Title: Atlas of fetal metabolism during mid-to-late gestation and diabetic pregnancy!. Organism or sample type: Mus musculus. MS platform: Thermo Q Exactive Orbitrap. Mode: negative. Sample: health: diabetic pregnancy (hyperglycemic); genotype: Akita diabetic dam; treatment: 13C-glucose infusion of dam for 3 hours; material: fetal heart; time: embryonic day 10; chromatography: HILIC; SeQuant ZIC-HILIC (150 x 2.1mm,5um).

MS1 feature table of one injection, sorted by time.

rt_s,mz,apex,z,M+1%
1052,246.9302,1.0e5,-,-
1052,182.9880,8.4e4,-,-
1052,312.9152,2.8e4,-,-
1052,352.8950,2.1e4,-,-
1052,264.9089,1.9e4,-,-
1052,394.8495,1.9e4,-,-
1052,342.8736,1.9e4,-,-
1052,316.8932,1.8e4,-,-
1052,248.9280,1.7e4,-,-
1052,247.9119,1.4e4,-,-
1055,184.9313,2.4e4,-,-
1055,178.9029,1.3e4,-,-
1063,101.0598,3.0e5,-,-
1063,288.8873,2.8e4,-,-
1063,320.8913,2.7e4,-,-
1063,184.9906,2.4e4,-,-
1063,460.8441,1.4e4,-,-
1063,420.8505,1.3e4,-,-
1066,300.9173,2.3e4,-,-
1066,195.9057,1.5e4,-,-
1066,247.9311,1.3e4,-,-
1070,234.9451,4.3e4,-,-
1070,224.9479,1.7e4,-,-
1073,306.8979,3.7e4,-,-
1073,325.1849,3.1e4,-,-
1073,227.9161,1.6e4,-,-
1073,426.8557,1.3e4,-,-
1077,105.9350,2.7e4,-,-
1077,258.8920,1.4e4,-,-
1081,183.0287,9.2e4,-,-
1081,182.9912,9.0e4,-,-
1081,376.8613,4.2e4,-,-
1081,262.9083,4.2e4,-,-
1081,184.9878,3.3e4,-,-
1081,206.9373,2.6e4,-,-
1081,95.0040,1.8e4,-,-
1081,96.9591,1.6e4,-,-
1081,235.9048,1.2e4,-,-
1088,184.9521,2.5e4,-,-
1091,154.9466,2.7e4,-,-
1095,232.9249,1.4e4,-,-
1095,520.8097,1.3e4,-,-
1099,182.9380,8.7e4,-,-
1102,182.9823,3.0e4,-,-
1102,182.9280,2.1e4,-,-
1102,299.8882,1.2e4,-,-
1106,260.9241,2.4e4,-,-
1117,183.0300,9.6e4,-,-
1117,185.0284,3.0e4,-,-
1117,287.8807,1.3e4,-,-
1120,182.8965,7.3e4,-,-
1124,116.9276,2.6e5,-,-
1124,194.9057,1.0e5,-,-
1124,123.9456,7.7e4,-,-
1124,105.9349,5.6e4,-,-
1124,117.9278,2.6e4,-,-
1128,136.9613,1.6e4,-,-
1131,78.9579,2.0e4,-,-
1135,183.0271,5.8e4,-,-
1135,294.9121,5.0e4,-,-
1135,165.9428,2.4e4,-,-
1135,355.8786,1.5e4,-,-
1138,436.8265,1.5e4,-,-
1142,256.9165,2.1e4,-,-
1145,176.9416,4.1e4,-,-
1145,154.9467,3.3e4,-,-
1145,182.9400,3.1e4,-,-
1145,231.9153,1.4e4,-,-
1149,182.9909,7.5e4,-,-
1156,182.9304,7.3e4,-,-
1156,184.9522,2.3e4,-,-
1156,118.0082,1.4e4,-,-
1160,354.8794,7.5e4,-,-
1160,336.8687,4.2e4,-,-
1160,296.8831,2.4e4,-,-
1164,316.8827,1.7e4,-,-
1167,394.8602,2.1e4,-,-
1167,152.9264,1.7e4,-,-
1171,182.9362,1.0e5,-,-
1171,182.9887,8.7e4,-,-
1171,184.9328,3.4e4,-,-
1171,254.9314,2.7e4,-,-
1178,134.9848,8.7e4,-,-
1178,276.9020,2.8e4,-,-
1182,314.8867,1.2e5,-,-
1182,332.8969,5.4e4,-,-
1182,370.8936,1.6e4,-,-
1185,182.8985,8.9e4,-,-
1185,182.9925,8.0e4,-,-
1185,185.0296,2.2e4,-,-
1192,254.9196,2.1e5,-,-
1192,315.8861,2.4e4,-,-
1192,192.9192,2.1e4,-,-
1192,184.9908,2.0e4,-,-
1195,183.0307,7.5e4,-,-
1195,173.9696,2.2e4,-,-
1195,189.9584,2.0e4,-,-
1195,182.9440,1.6e4,-,-
1203,194.9521,1.8e5,-,-
1203,251.9476,4.1e4,-,-
1203,300.9051,2.1e4,-,-
1210,182.8963,6.6e4,-,-
1210,184.9872,3.1e4,-,-
1210,234.9329,2.8e4,-,-
1213,154.9591,9.8e4,-,-
1213,183.0282,8.4e4,-,-
1213,181.9584,2.0e4,-,-
1213,94.9823,1.3e4,-,-
1217,182.9971,4.9e4,-,-
1217,232.9498,3.2e4,-,-
1220,227.9159,1.3e4,-,-
1227,178.9752,3.8e4,-,-
1227,208.9536,1.8e4,-,-
1231,372.8770,3.1e4,-,-
1234,184.9520,2.6e4,-,-
1234,150.9588,1.3e4,-,-
1244,183.0299,8.8e4,-,-
1244,182.9877,6.5e4,-,-
1244,232.9373,2.1e4,-,-
1244,95.0038,1.3e4,-,-
1248,182.8962,7.4e4,-,-
1248,160.9642,3.6e4,-,-
1251,182.9562,7.9e4,-,-
1251,194.9642,2.7e4,-,-
1251,354.9046,1.3e4,-,-
1255,272.9302,1.5e4,-,-
1255,308.0581,1.3e4,-,-
1262,258.9483,1.7e4,-,-
1265,370.8434,1.2e4,-,-
1269,120.9714,2.0e5,-,-
1269,116.9276,1.6e5,-,-
1269,105.9349,2.6e4,-,-
1269,117.9278,1.6e4,-,-
1269,95.0049,1.3e4,-,-
1272,184.9903,2.4e4,-,-
1272,174.9667,1.5e4,-,-
1276,252.9443,3.9e4,-,-
1276,198.9493,2.6e4,-,-
1276,94.9695,1.4e4,-,-
1279,182.8982,8.6e4,-,-
1279,276.9267,2.6e4,-,-
1279,255.9191,2.6e4,-,-
1279,136.9487,2.0e4,-,-
1283,192.9756,2.8e4,-,-
1283,348.8619,2.2e4,-,-
1286,184.9344,3.1e4,-,-
1286,216.9158,1.6e4,-,-
1289,182.9390,7.2e4,-,-
1289,182.9312,6.6e4,-,-
1289,133.0175,6.0e4,-,-
1289,152.9829,4.3e4,-,-
1293,182.9908,9.3e4,-,-
1293,328.8886,2.6e4,-,-
1296,183.0304,9.1e4,-,-
1300,292.9170,2.6e4,-,-
1303,168.9606,7.5e4,-,-
1307,328.9256,2.4e5,1,17
1307,184.9518,2.7e4,-,-
1307,212.9628,1.3e4,-,-
1307,122.0238,1.2e4,-,-
1310,237.1344,2.1e4,-,-
1310,290.9283,1.4e4,-,-
1314,154.9716,5.5e4,-,-
1314,350.8951,1.6e4,-,-
1314,109.0398,1.4e4,-,-
1314,174.9740,1.3e4,-,-
1317,182.9359,8.9e4,-,-
1317,182.9885,8.6e4,-,-
1317,184.9324,3.0e4,-,-
1317,150.9373,2.5e4,-,-
1317,272.9170,2.2e4,-,-
1317,75.9935,1.6e4,-,-
1317,94.9692,1.5e4,-,-
1321,176.9355,3.2e4,-,-
1321,312.9106,2.8e4,-,-
1321,245.9779,1.8e4,-,-
1324,74.9927,9.8e4,-,-
1324,212.9503,3.5e4,-,-
1324,268.9209,1.8e4,-,-
1324,94.9823,1.3e4,-,-
1324,447.9969,1.3e4,-,-
1328,183.0286,9.0e4,-,-
1328,152.9705,1.5e4,-,-
1328,184.9967,1.2e4,-,-
1331,182.9916,8.5e4,-,-
1331,182.9383,6.8e4,-,-
1331,184.9356,2.3e4,-,-
1331,228.9278,2.0e4,-,-
1335,174.9668,1.4e4,-,-
1335,184.9283,1.2e4,-,-
1338,288.0709,1.8e4,-,-
1341,182.8971,8.3e4,-,-
1341,114.9507,6.0e4,-,-
1341,182.9992,3.7e4,-,-
1345,158.9754,3.8e4,-,-
1345,123.9456,2.2e4,-,-
1348,134.9602,7.7e4,-,-
1348,268.0718,3.5e4,-,-
1348,117.0399,2.9e4,-,-
1352,184.8958,2.9e4,-,-
1355,183.0305,1.0e5,-,-
1355,148.9611,6.3e4,1,16
1355,256.8911,4.6e4,-,-
1355,190.9185,4.2e4,-,-
1355,132.9835,3.8e4,-,-
1355,174.9408,2.4e4,-,-
1355,112.9350,2.1e4,-,-
1355,76.9903,1.8e4,-,-
1355,240.0227,1.7e4,-,-
1355,322.8627,1.5e4,-,-
1359,156.9425,3.5e5,-,-
1359,222.9151,2.0e5,-,-
1359,140.9648,2.0e5,1,14
1359,180.9578,1.4e5,-,-
1359,188.9541,4.4e4,-,-
1359,243.9809,4.3e4,-,-
1359,214.9337,3.9e4,-,-
1359,238.9489,2.6e4,-,-
1359,172.9762,2.6e4,-,-
1359,168.9483,1.9e4,-,-
1359,284.0492,1.7e4,-,-
1359,346.8776,1.7e4,-,-
1359,164.9389,1.6e4,-,-
1359,198.9900,1.5e4,-,-
1359,266.0387,1.5e4,-,-
1362,182.9304,6.4e4,-,-
1362,305.9950,2.8e4,-,-
1362,290.0175,2.2e4,-,-
1362,371.9663,1.5e4,-,-
1366,272.9228,1.4e4,-,-
1369,284.2682,1.9e5,1,10
1369,194.9056,1.4e5,-,-
1369,116.9276,1.4e5,-,-
1369,183.0282,1.1e5,-,-
1369,339.2003,9.8e4,1,21
1369,312.0118,5.9e4,-,-
1369,185.0287,3.6e4,-,-
1369,253.1450,3.1e4,-,-
1369,235.1340,3.0e4,-,-
1369,184.9514,2.9e4,-,-
1369,377.9835,2.5e4,-,-
1369,95.0040,2.1e4,-,-
1369,117.9278,1.8e4,-,-
1369,312.9147,1.6e4,-,-
1369,409.1673,1.2e4,-,-
1372,297.1535,2.1e5,1,20
1372,235.1216,1.7e5,1,14
1372,182.8970,1.1e5,-,-
1372,292.1926,9.7e4,1,20
1372,182.9385,8.1e4,-,-
1372,277.1849,4.9e4,-,-
1372,276.1974,4.5e4,-,-
1372,264.1609,4.2e4,-,-
1372,291.2007,4.0e4,-,-
1372,272.0194,3.5e4,-,-
1372,305.2163,2.8e4,-,-
1372,330.9224,2.6e4,-,-
1372,207.1390,2.5e4,-,-
1372,299.2599,2.2e4,-,-
1372,288.2550,2.1e4,-,-
1372,195.9056,2.0e4,-,-
1372,257.2400,1.8e4,-,-
1372,520.8101,1.6e4,-,-
1372,372.9154,1.5e4,-,-
1376,406.9030,1.5e5,1,21
1376,154.9466,1.4e5,-,-
1376,207.0119,8.4e4,-,-
1376,182.9881,8.0e4,-,-
1376,290.0298,6.1e4,-,-
1376,189.1314,5.1e4,-,-
1376,221.1547,5.1e4,-,-
1376,414.8459,5.1e4,1,18
1376,392.8643,5.0e4,1,26
1376,436.8276,2.1e4,-,-
1376,498.8297,1.9e4,-,-
1376,233.9245,1.8e4,-,-
1376,510.8765,1.6e4,-,-
1376,388.8926,1.4e4,-,-
1376,274.1819,1.4e4,-,-
1376,213.0121,1.4e4,-,-
1376,155.9463,1.4e4,-,-
1376,395.1514,1.4e4,-,-
1376,94.9822,1.4e4,-,-
1376,327.9855,1.3e4,-,-
1376,496.8382,1.3e4,-,-
1376,525.9736,1.2e4,-,-
1379,232.9248,1.2e5,-,-
1379,173.9571,1.0e5,1,13
1379,235.1817,8.6e4,1,18
1379,174.9542,6.4e4,-,-
1379,134.9723,5.4e4,-,-
1379,247.1820,3.8e4,-,-
1379,148.9517,3.6e4,-,-
1379,485.1344,2.6e4,-,-
1379,278.1880,2.6e4,-,-
1379,499.1502,2.4e4,-,-
1379,156.9545,2.2e4,-,-
1379,160.0761,1.9e4,-,-
1379,316.0453,1.8e4,-,-
1379,248.1659,1.7e4,-,-
1379,471.1184,1.5e4,-,-
1379,234.9216,1.5e4,-,-
1379,133.9909,1.4e4,-,-
1379,166.0607,1.3e4,-,-
1382,235.9537,7.1e4,-,-
1382,194.9398,4.5e4,-,-
1382,310.9028,3.1e4,-,-
1382,105.9350,2.7e4,-,-
1382,208.9346,2.6e4,-,-
1382,133.0650,2.0e4,-,-
1382,79.9558,2.0e4,-,-
1382,380.8630,1.6e4,-,-
1382,292.8920,1.4e4,-,-
1386,248.9736,4.1e4,-,-
1386,398.8735,2.7e4,-,-
1386,123.9012,2.0e4,-,-
1386,313.9315,1.9e4,-,-
1386,167.0532,1.5e4,-,-
1386,118.0081,1.3e4,-,-
1386,458.8400,1.3e4,-,-
1386,167.0819,1.2e4,-,-
1386,107.9332,1.2e4,-,-
1389,182.9360,1.3e5,-,-
1389,114.9353,5.5e4,-,-
1389,94.9692,2.6e4,-,-
1389,158.9110,2.1e4,-,-
1389,272.8837,2.0e4,-,-
1389,420.8554,2.0e4,-,-
1389,160.9109,1.7e4,-,-
1389,94.9759,1.7e4,-,-
1392,120.0445,3.6e4,-,-
1392,95.0048,1.9e4,-,-
1392,127.9473,1.6e4,-,-
1392,166.0465,1.3e4,-,-
1392,632.1738,1.3e4,-,-
1400,182.9390,8.8e4,-,-
1400,411.0903,5.4e4,1,20
1400,343.0639,4.6e4,-,-
1400,436.8580,1.6e4,-,-
1407,96.9764,8.8e4,-,-
1407,182.9304,7.5e4,-,-
1407,184.9260,1.8e4,-,-
1407,94.9827,1.8e4,-,-
1407,357.8846,1.3e4,-,-
1410,336.8990,1.0e5,1,26
1410,358.8810,4.9e4,-,-
1410,182.9011,4.1e4,-,-
1410,414.8763,1.5e4,-,-
1410,166.0610,1.5e4,-,-
1414,182.9821,3.6e4,-,-
1418,76.9689,1.4e5,-,-
1418,182.9964,6.1e4,-,-
1418,116.9335,2.5e4,-,-
1418,186.9331,2.0e4,-,-
1418,184.9942,2.0e4,-,-
1421,184.8935,4.5e4,-,-
1421,182.9268,3.5e4,-,-
1421,94.9548,2.7e4,-,-
1421,79.9558,2.5e4,-,-
1421,165.9967,1.9e4,-,-
1421,94.9762,1.7e4,-,-
1421,165.0402,1.4e4,-,-
1421,166.0462,1.4e4,-,-
1421,398.0215,1.3e4,-,-
1421,184.9240,1.2e4,-,-
1425,335.9026,3.0e4,-,-
1425,166.0784,1.7e4,-,-
1425,166.0320,1.7e4,-,-
1429,182.9386,1.1e5,-,-
1429,184.9894,4.3e4,-,-
1429,94.9838,1.8e4,-,-
1432,182.9913,1.3e5,-,-
1432,184.9377,4.1e4,-,-
1432,169.0859,1.3e4,-,-
1436,182.8974,1.4e5,-,-
1436,184.9875,4.6e4,-,-
1436,502.8473,1.4e4,-,-
1436,518.8500,1.2e4,-,-
1440,96.9838,2.7e4,-,-
1440,166.0655,2.2e4,-,-
1440,167.0531,1.6e4,-,-
1443,182.9801,4.6e4,-,-
1443,184.9522,3.8e4,-,-
1443,95.0039,3.1e4,-,-
1443,184.9779,1.4e4,-,-
1447,137.9397,1.5e5,-,-
1447,183.0284,1.5e5,-,-
1447,94.9696,2.7e4,-,-
1451,184.9306,2.7e4,-,-
1451,396.8658,1.2e4,-,-
1454,139.9373,2.2e4,-,-
1465,379.9095,2.9e4,-,-
1465,136.9476,1.4e4,-,-
1469,184.9524,3.7e4,-,-
1469,155.0900,1.2e4,-,-
1473,183.0295,1.5e5,-,-
1473,185.0270,5.3e4,-,-
1473,380.9061,5.0e4,1,29
1473,346.9357,1.5e4,-,-
1477,439.8764,1.8e4,-,-
